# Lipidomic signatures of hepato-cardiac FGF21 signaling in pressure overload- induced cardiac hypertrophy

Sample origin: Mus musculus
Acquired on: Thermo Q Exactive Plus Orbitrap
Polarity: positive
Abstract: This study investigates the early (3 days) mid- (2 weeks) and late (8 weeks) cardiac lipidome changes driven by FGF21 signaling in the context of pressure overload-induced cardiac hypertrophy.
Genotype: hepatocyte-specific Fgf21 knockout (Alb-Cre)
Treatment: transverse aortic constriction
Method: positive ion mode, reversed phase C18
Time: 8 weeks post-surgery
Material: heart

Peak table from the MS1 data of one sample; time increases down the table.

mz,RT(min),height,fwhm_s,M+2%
543.3837,0.19,3.7e5,13,-
216.1709,0.29,3.6e5,19,-
188.1647,0.29,3.2e5,15,-
221.2015,0.32,3.2e5,15,-
151.1120,0.32,3.2e5,21,-
214.1915,0.32,3.1e5,15,-
151.1313,0.32,3.0e5,9,-
245.1762,0.35,3.2e5,15,-
172.1527,0.38,3.3e5,15,-
160.0970,0.44,3.8e5,13,-
152.0709,0.51,4.0e5,122,-
170.0664,0.63,9.4e5,11,-
151.0355,0.63,6.4e5,10,-
184.0823,0.66,1.1e6,13,-
299.1817,0.66,6.1e5,12,-
197.1845,0.66,3.6e5,25,-
181.1531,0.66,3.4e5,20,-
283.2381,0.66,3.1e5,14,-
267.2292,0.76,3.9e5,32,-
304.2384,0.76,3.6e5,29,-
186.1683,0.76,3.2e5,19,-
170.1290,0.83,3.2e5,29,-
661.4937,0.88,5.5e5,11,-
557.3993,0.91,7.5e5,17,-
224.1870,0.95,3.9e5,23,-
264.1820,1.01,3.3e5,23,-
285.1809,1.04,3.8e5,21,-
317.2337,1.04,3.7e5,31,-
275.1755,1.08,3.7e5,50,-
189.1025,1.11,3.2e5,25,-
293.2447,1.17,3.9e5,55,-
178.1077,1.20,3.9e5,47,-
157.0973,1.20,3.5e5,47,-
268.2383,1.23,3.6e5,15,-
186.1683,1.23,3.1e5,27,-
228.1345,1.26,3.6e5,23,-
180.1578,1.30,3.8e5,36,-
193.0974,1.30,3.7e5,45,-
319.2494,1.30,3.6e5,42,-
340.3939,1.30,3.5e5,13,-
